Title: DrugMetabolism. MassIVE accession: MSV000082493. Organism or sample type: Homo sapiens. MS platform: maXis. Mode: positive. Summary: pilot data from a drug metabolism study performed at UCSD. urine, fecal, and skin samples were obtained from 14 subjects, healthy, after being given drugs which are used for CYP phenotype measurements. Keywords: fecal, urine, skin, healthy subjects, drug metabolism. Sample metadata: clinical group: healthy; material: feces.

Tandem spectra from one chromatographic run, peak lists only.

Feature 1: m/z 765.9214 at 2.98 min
87.0389 15
89.0552 28
133.0838 38
134.0842 4
137.0556 5
177.1078 21
178.1147 6
219.1217 4
221.1353 6
239.1404 4
261.1287 5
265.1604 5
283.1709 7
287.1481 5
303.1689 5
305.1524 5
331.1724 6
349.1813 6
371.2414 4
394.2164 5
415.2682 5
437.2354 9
481.2606 12
503.3116 5
525.2795 11
605.2057 4
657.3796 5
754.4256 19
754.9291 26
755.4256 18
762.4026 27
762.9352 36
763.4379 34
763.8929 7
763.9297 9
765.9191 100

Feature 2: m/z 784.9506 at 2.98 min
81.0276 7
87.0392 7
89.0547 27
133.0832 71
134.0839 9
175.0898 7
177.1089 38
199.0970 17
217.1011 8
243.1236 8
309.1912 9
331.1717 11
349.1839 8
371.2276 12
375.1989 7
415.2583 7
437.2324 12
459.2782 13
463.2564 7
481.2549 18
482.2651 7
507.2849 8
525.2823 18
536.3153 8
765.4488 19
765.9429 12
773.9606 57
774.4709 36
774.9615 16
775.4656 7
776.4359 53
776.9390 41
777.4349 25
782.4728 49
782.9758 41
784.9480 100

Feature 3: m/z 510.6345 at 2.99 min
87.0403 13
89.0551 83
95.0433 9
111.0438 15
113.0536 8
119.0496 13
131.0697 9
133.0813 100
153.0772 8
155.0957 10
177.1117 46
178.1219 10
195.1211 16
199.0958 13
221.1416 8
229.1545 14
239.1164 7
239.1479 14
261.1374 8
287.1518 15
299.2027 10
316.1498 7
331.1715 9
331.1979 7
337.1072 9
353.1726 9
358.1121 7
362.1774 7
371.2254 10
395.7121 9
408.1596 7
415.2524 8
459.2730 17
481.2606 11
503.3133 7
508.2634 13

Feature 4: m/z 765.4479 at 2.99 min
89.0537 45
95.0454 16
133.0825 39
173.0745 15
177.1111 100
178.1135 18
221.1328 31
283.1789 19
301.1544 18
309.1912 16
327.1989 17
349.1863 15
353.2030 16
393.2100 28
404.2351 15
428.2217 15
454.1690 16
481.2607 20
485.2923 19
503.7764 14
525.2842 15
553.2980 15
569.3171 21
618.1101 16
657.3731 19
660.7545 24
678.4816 16
754.4294 38
754.9131 30
755.4252 44
762.4060 16
762.9280 88
762.9832 24
763.0947 15
763.4424 77
763.8758 16

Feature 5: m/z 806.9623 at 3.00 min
89.0560 27
133.0828 95
134.0904 17
153.0882 14
155.0755 13
175.0904 21
177.1113 32
181.1176 13
209.1032 21
221.1357 30
281.1701 12
303.1689 17
309.1234 16
331.1617 16
331.1989 13
349.1853 12
393.2053 23
415.2498 21
437.2346 28
481.2666 15
508.2899 13
525.2845 21
569.3062 20
756.9180 13
776.9337 13
787.4491 18
795.9809 74
796.4794 79
796.9824 17
798.4698 25
798.9555 23
799.4475 29
804.4840 38
804.9838 27
805.2852 14
806.9583 100

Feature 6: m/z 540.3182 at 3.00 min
87.0395 20
89.0552 100
99.0344 10
124.0777 8
133.0835 91
134.0856 10
151.0962 7
155.0677 17
175.0937 11
177.1095 71
178.1133 7
195.1137 7
197.0903 8
221.1365 9
239.1474 10
243.1164 10
285.1450 8
299.1789 9
314.1924 12
327.2101 9
331.1640 7
331.2195 8
337.1031 13
353.2246 7
371.2346 8
375.1942 13
393.2132 8
415.2543 14
437.2390 12
459.2790 10
476.7204 8
481.2640 18
523.9296 7
525.2874 10
537.2509 9
538.3237 11

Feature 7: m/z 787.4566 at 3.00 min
89.0551 64
133.0815 41
137.0511 19
177.1099 59
199.0965 15
265.1428 14
273.0772 15
282.0806 13
283.1716 15
331.1922 17
437.2474 17
463.2551 18
482.2521 17
486.1859 16
524.3133 14
526.2948 13
569.3149 14
577.2477 16
596.3547 14
658.3669 13
688.9767 16
701.3848 20
710.9243 20
732.0658 24
764.4705 15
776.4378 35
776.9300 54
777.4312 25
779.4694 14
783.9870 18
784.4215 21
784.9505 55
785.2587 16
785.4537 100
785.9012 17
785.9562 26

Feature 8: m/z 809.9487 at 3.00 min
89.0561 17
133.0826 53
177.1091 14
239.1488 7
283.1754 6
287.1469 15
309.1914 6
331.1700 7
375.2002 8
407.2549 6
415.2471 6
437.2339 10
463.2444 9
481.2651 10
504.3083 6
525.3359 6
569.3187 7
613.3429 11
657.3660 9
659.6450 6
699.3392 6
744.9941 7
798.4525 9
799.4647 10
799.9594 7
800.4782 6
806.3091 6
806.4291 19
806.9480 47
807.4066 14
807.4614 15
807.5262 8
807.6508 7
807.9614 16
808.3450 7
809.9427 100

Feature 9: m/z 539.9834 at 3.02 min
89.0550 100
113.0552 8
131.0710 15
133.0818 93
134.0951 9
166.0820 11
168.1073 9
173.0600 10
174.0958 8
177.1102 41
199.0913 13
209.0651 8
239.1242 11
239.1441 12
243.1475 9
250.1368 9
276.0977 8
277.1044 12
283.1729 12
284.1236 10
307.1794 10
337.0966 12
348.1603 10
371.2352 9
372.2334 11
382.2653 10
385.2052 10
429.1550 12
438.1050 8
463.2567 12
517.9277 8
529.1906 10
537.2156 11
537.2960 22
537.8299 9
538.2609 16

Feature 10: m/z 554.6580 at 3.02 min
87.0400 10
89.0549 91
90.0616 9
99.0488 7
102.0631 9
123.0810 7
133.0824 100
134.0863 15
155.0700 7
175.0958 12
177.1078 46
178.1151 7
184.0997 13
195.1197 12
215.1102 6
221.1339 19
239.1430 9
283.1742 11
287.1577 7
331.1896 6
337.1082 7
347.1583 9
349.1727 8
355.8497 6
357.1638 11
397.2179 7
416.2544 7
419.2282 6
437.2319 11
459.2813 14
481.2616 14
525.2930 12
545.9903 7
547.3171 6
552.2262 7
552.2700 7

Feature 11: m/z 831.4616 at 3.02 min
113.0539 7
133.0822 50
159.1134 9
177.1133 25
180.1033 17
245.1364 10
261.1350 10
263.1585 7
265.1620 7
303.1783 9
304.1724 10
349.1955 7
375.1962 8
393.2157 8
403.2270 8
419.2331 10
437.2390 7
459.2779 8
460.2877 7
514.2951 7
552.3193 12
582.3583 8
607.8845 7
685.0977 10
709.3727 13
739.3381 8
820.4620 12
820.9672 23
821.4619 13
827.8287 9
828.4754 15
828.9791 43
829.1160 10
829.4023 11
829.4760 56
831.4550 100

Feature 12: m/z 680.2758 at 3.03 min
206.1157 26
207.1211 8
208.1275 11
209.1339 9
248.1537 7
260.1237 6
276.1215 8
278.1183 64
279.1244 14
322.1100 46
323.1119 15
331.1994 100
332.2043 32
337.0954 10
337.1715 6
365.1369 24
365.1778 6
366.1398 7
403.2051 17
404.2216 9
426.3010 6
447.1970 16
448.1970 8
492.5305 6
511.2026 10
528.0014 7
539.1667 6
555.1879 19
556.1965 16
608.3419 6
645.2227 6
677.2928 8
677.3762 6
677.8051 6
678.2520 9
680.2775 35

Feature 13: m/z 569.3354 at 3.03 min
87.0391 24
89.0554 95
99.0399 13
111.0375 13
131.0667 15
133.0819 100
137.0568 9
155.0953 10
166.0881 17
175.0936 11
177.1099 38
178.1127 9
180.1011 28
181.1062 9
195.1188 10
201.1056 10
219.1340 10
221.1334 9
232.1341 10
233.0821 9
283.1670 10
287.1389 12
304.1804 10
305.1481 11
305.1806 18
327.2004 10
337.0972 15
415.2527 10
440.1287 9
441.1943 9
505.1647 12
566.1829 17
566.2584 9
567.2076 10
567.2762 12
567.6463 15

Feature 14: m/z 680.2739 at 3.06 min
206.1140 18
208.1277 35
232.1286 16
244.1298 24
246.1480 16
276.1094 13
278.1195 81
303.1871 9
305.1289 18
320.1008 15
322.1092 69
323.1129 17
324.1235 8
331.2019 100
332.2027 52
337.1022 14
347.1086 8
349.1176 12
351.2041 8
365.1391 27
367.1950 8
402.1898 9
403.2047 29
447.1965 40
511.2038 20
512.2145 9
531.3410 8
553.1608 14
555.1946 30
556.1931 19
659.2730 8
661.2627 8
677.2736 11
677.3377 8
678.2579 16
680.2781 25

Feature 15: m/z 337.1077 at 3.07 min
122.0557 1
123.0764 2
126.0857 2
131.0581 1
133.1010 2
137.0586 1
153.0714 1
167.1159 2
173.1296 1
176.0690 3
185.0742 1
207.1218 2
219.0506 2
223.0545 1
227.1056 1
252.0965 1
257.1088 2
258.1441 1
259.0887 1
263.1018 2
266.0717 1
275.1983 2
277.1722 2
290.1920 2
291.1622 1
291.1960 1
307.1851 1
314.1794 1
317.1486 1
325.1425 4
326.1650 1
327.1086 1
335.1437 4
335.1813 4
337.1043 100

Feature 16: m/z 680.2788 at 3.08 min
201.1221 11
206.1137 17
208.1269 41
232.1389 16
244.1374 16
278.1229 35
303.1181 11
316.1086 11
321.0951 10
322.1094 44
327.2033 11
329.1042 10
329.1941 13
331.1716 18
331.2016 100
332.2076 50
333.2168 36
334.2187 13
337.1007 22
365.1382 43
366.1392 10
371.2348 20
404.2177 11
415.2506 10
445.1771 10
447.1971 25
512.2787 10
553.2277 10
555.1871 22
591.7719 11
631.1635 10
677.2672 11
677.3191 13
678.3743 12
678.7272 18
680.2786 21

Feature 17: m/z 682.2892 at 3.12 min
89.0541 3
133.0860 3
161.0928 3
206.1161 27
207.1224 5
208.1310 23
209.1378 3
232.1294 4
234.1456 3
244.1333 4
276.1214 4
278.1204 18
280.1315 3
288.1206 3
322.1125 21
323.1144 10
331.2001 100
332.2042 20
333.2086 9
334.2177 4
337.1053 6
365.1332 5
403.2004 5
405.2186 3
447.1929 10
449.2054 3
511.2028 7
512.2036 3
555.1898 10
680.2974 3
680.7802 3

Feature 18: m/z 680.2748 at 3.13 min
148.1114 2
206.1147 20
207.1232 5
208.1308 26
209.1357 3
244.1282 4
246.1444 3
263.1399 3
276.1232 2
278.1194 22
279.1241 5
305.1265 2
322.1098 32
323.1107 5
324.1204 2
331.2015 100
332.2037 25
333.2101 3
365.1373 7
369.2180 2
403.2084 7
405.2259 2
447.1936 15
448.1949 5
449.1920 3
511.1929 6
512.2054 3
555.1913 11
555.2382 2
556.1972 2
680.2781 4

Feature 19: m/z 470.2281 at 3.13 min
86.0935 4
101.0537 4
116.0645 3
153.0445 4
173.1129 4
180.0975 4
213.0858 3
215.1301 4
219.1373 4
233.0809 7
243.0736 3
244.1047 4
247.1898 4
260.1459 3
283.1115 4
296.1077 4
304.1505 4
312.8542 4
326.1920 3
345.1437 100
346.1466 17
347.2158 7
347.2835 4
391.1420 4
392.2585 4
395.0129 4
405.0546 5
405.6633 5
426.0982 4
454.2583 4
455.7297 4
467.2785 5
468.2224 6
468.2621 4
468.3075 4
470.2263 29

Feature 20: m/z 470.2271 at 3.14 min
123.0785 3
130.0634 2
180.0979 4
181.0812 3
185.1064 3
233.1478 3
243.0699 3
249.0926 2
257.1237 2
259.1444 3
286.1116 3
298.1390 3
305.1190 3
332.1299 3
335.1553 3
345.1423 100
346.1477 24
347.0941 3
347.1218 4
366.6682 3
371.1968 3
371.2242 3
381.0500 4
387.1661 2
389.6804 3
396.2227 3
401.2103 4
406.7304 4
409.3181 4
410.4478 3
425.1243 4
425.1660 3
467.2246 4
468.2233 3
468.3036 5
470.2338 25

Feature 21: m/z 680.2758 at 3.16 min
166.0829 3
206.1156 13
207.1194 3
208.1308 14
244.1306 4
246.1445 4
278.1201 26
280.1281 3
288.1206 3
305.1320 2
307.1419 2
322.1095 29
323.1187 5
331.2010 100
332.2054 25
333.2126 5
337.1041 3
365.1344 8
403.1998 6
404.2057 2
447.1964 29
448.1955 6
511.2030 9
555.1902 9
556.1921 5
680.2742 17

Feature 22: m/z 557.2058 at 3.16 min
134.0536 5
149.0589 7
151.1084 6
174.1190 6
175.1282 5
208.1311 100
209.1335 18
229.1295 5
234.0834 7
246.1454 5
261.1768 5
280.1362 20
281.1387 5
285.0702 5
289.1406 5
314.1033 5
324.1261 62
325.1331 11
346.1239 11
382.1444 6
412.3153 6
412.6593 5
415.1416 6
431.0939 5
435.1436 5
457.3239 5
481.1317 5
483.1821 5
527.2249 6
539.2300 5
553.7493 5
554.2593 7
555.2431 10
555.2896 6
555.3544 6
557.2045 5

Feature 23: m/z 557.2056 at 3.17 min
118.0822 8
140.0467 13
149.0590 9
168.1144 10
203.1006 10
208.1305 100
209.1361 23
218.1035 12
285.1884 10
300.1253 10
301.1615 9
319.2153 8
323.1400 9
324.1294 31
325.1255 14
343.1310 10
347.1811 8
349.1886 9
362.1708 9
363.0601 9
385.1661 16
389.1380 9
449.1196 13
463.0489 9
489.2115 10
500.2205 9
501.3097 10
505.2952 15
509.1231 13
514.1743 9
533.9928 10
543.2162 9
543.2534 10
554.8132 12
555.3754 9
557.2021 22

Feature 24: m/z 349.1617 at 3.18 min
121.0318 7
127.0354 6
149.0551 6
162.0966 6
168.0855 6
172.0478 6
183.1400 6
191.1162 6
193.0780 6
202.0568 8
207.0939 8
209.0761 6
211.1456 7
214.1138 6
220.1029 8
223.0483 6
223.1638 7
233.0773 9
243.0210 9
245.1614 8
246.0765 6
251.1842 7
257.1768 8
260.2092 6
266.8977 7
267.1722 7
287.6965 7
303.1451 6
308.0627 8
313.2057 8
324.1251 6
325.7089 7
331.1632 6
332.1889 7
347.1532 7
349.1613 100

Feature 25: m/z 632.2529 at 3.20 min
89.0571 5
133.0832 8
206.1173 5
281.1627 6
301.0935 6
302.1069 40
303.1125 29
303.1738 7
304.1198 10
305.1102 5
327.1368 7
337.1034 7
347.1288 6
402.1742 8
426.1841 15
428.1978 6
475.1811 5
483.7580 5
507.1765 13
508.1778 24
509.1834 10
510.1803 16
514.2405 6
543.7883 6
588.1921 6
599.7615 5
619.6995 6
625.3304 5
629.2388 9
629.2701 12
629.8178 6
630.1434 10
630.2068 5
630.2711 11
630.3525 8
632.2605 100

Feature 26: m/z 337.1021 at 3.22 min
95.0799 1
122.0262 1
123.0768 1
129.1003 1
151.0671 2
183.0547 1
193.1189 1
199.0932 1
203.0663 1
208.1440 1
211.1437 1
220.1097 1
221.0643 1
229.1169 1
256.1584 1
273.1864 1
277.1414 1
288.1884 1
292.9963 1
294.8363 1
297.0595 1
298.0420 1
303.2001 1
317.0003 1
318.1664 2
319.1482 1
320.1948 1
320.2528 1
321.1297 1
321.2490 1
322.1799 1
334.1779 1
335.0346 1
335.1823 13
337.1041 100

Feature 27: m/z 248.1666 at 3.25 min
97.0556 8
109.0995 5
120.0727 5
133.1031 5
135.1188 18
136.1160 6
153.1231 16
154.1186 11
166.0842 7
171.1350 16
178.9995 5
204.0495 8
208.0732 9
225.0325 6
225.0700 6
226.0439 5
227.0834 9
227.1826 8
229.1607 7
230.1190 5
231.1399 100
232.1428 20
243.0974 7

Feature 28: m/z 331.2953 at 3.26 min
120.0990 4
149.0572 10
212.1994 100
213.2027 13
331.2943 62

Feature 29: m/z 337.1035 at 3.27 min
84.0359 1
95.0781 1
99.0331 2
105.0694 2
122.0638 1
124.0703 1
131.0831 2
133.0978 1
149.1142 1
197.0719 1
235.0669 1
240.2262 1
241.2294 1
248.0847 1
251.1649 1
270.1430 2
272.1000 1
285.1682 1
297.1521 1
310.1397 1
317.1314 1
319.2330 1
320.1448 1
323.0953 1
328.1017 1
335.1828 28
337.1043 100

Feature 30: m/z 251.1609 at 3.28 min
91.0438 5
97.9871 5
99.0742 7
132.0998 8
155.0957 4
160.9669 5
166.0848 5
171.1032 7
184.9211 4
211.0566 5
233.1517 14
240.1198 8
241.1196 5
247.0803 9
251.1593 100
